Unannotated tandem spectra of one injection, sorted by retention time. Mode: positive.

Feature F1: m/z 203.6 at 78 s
85.9 9.4
111.9 11.1
115.9 2.2
129.0 100.0
132.0 4.7
146.9 2.8
156.9 11.0
158.0 2.9
174.9 4.7
184.9 8.2
186.0 2.3

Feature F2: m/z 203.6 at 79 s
85.9 12.9
111.9 10.4
116.0 2.5
129.0 100.0
131.9 4.5
147.0 2.7
156.9 10.2
174.9 4.7
185.0 8.5
186.0 2.2

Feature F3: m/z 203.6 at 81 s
69.8 2.3
84.8 3.3
85.9 16.3
111.9 10.9
115.9 3.7
129.0 100.0
132.0 6.3
145.0 2.6
146.9 4.6
156.9 15.6
157.9 4.1
158.9 2.0
162.0 2.0
172.9 2.2
174.9 7.3
185.0 13.7
186.0 3.6
194.5 2.2

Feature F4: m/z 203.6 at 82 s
85.9 24.8
112.0 10.8
116.0 2.8
129.0 100.0
131.9 8.8
146.9 3.0
156.9 15.7
157.9 3.5
162.0 2.3
172.9 2.7
174.9 7.0
184.9 14.8
186.0 3.4

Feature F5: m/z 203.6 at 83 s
85.9 25.6
112.0 11.8
116.0 4.1
129.0 100.0
131.9 9.1
146.9 3.6
156.9 18.8
157.9 3.4
159.0 2.4
161.9 2.6
172.9 2.7
174.9 9.3
185.0 17.1
186.0 3.7
194.3 2.2

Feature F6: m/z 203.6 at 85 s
69.9 2.2
84.8 2.2
85.9 22.3
111.9 10.8
115.9 3.4
129.0 100.0
131.9 7.9
146.9 3.1
156.9 17.0
158.0 3.6
158.9 2.8
162.0 3.1
172.9 2.9
174.9 9.7
182.9 2.2
184.9 17.9
185.9 4.9
194.3 4.0

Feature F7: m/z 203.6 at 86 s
69.9 3.5
84.9 2.8
85.9 24.5
111.9 12.3
116.0 4.5
129.0 100.0
131.9 9.1
146.9 5.2
156.9 23.5
158.0 5.2
159.0 5.0
161.0 5.2
161.8 5.2
172.9 3.9
174.9 12.9
185.0 29.0
185.9 6.9
194.5 4.1

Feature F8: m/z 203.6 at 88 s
84.8 2.5
85.9 16.1
112.0 10.7
116.0 2.9
129.0 100.0
131.9 5.7
146.9 3.0
156.9 12.7
158.0 3.3
159.0 2.7
161.0 3.0
161.9 3.2
172.9 3.1
175.0 9.5
185.0 17.6
186.0 4.7

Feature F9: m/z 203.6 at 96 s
85.9 8.5
112.0 10.6
129.0 100.0
131.9 3.6
156.9 10.0
174.9 4.3
184.9 6.2

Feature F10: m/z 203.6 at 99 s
85.9 10.4
111.9 10.6
129.0 100.0
131.9 3.8
156.9 9.5
158.0 2.1
174.9 3.4
185.0 5.2

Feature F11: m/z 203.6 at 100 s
85.9 10.0
111.9 10.6
115.9 2.1
129.0 100.0
131.9 4.1
147.0 2.2
156.9 11.4
157.9 2.2
174.9 3.6
185.0 6.4

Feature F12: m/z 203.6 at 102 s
85.9 10.1
111.9 11.3
129.0 100.0
131.9 3.6
156.9 9.4
174.9 2.9
185.0 5.2

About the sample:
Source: Hirudo medicinalis
MS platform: LTQ FT
Material: P cell in ganglion
Method: targeted MS/MS
Data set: Leech Ganglia small metabolites nanoDESI-MS/MS and Standards
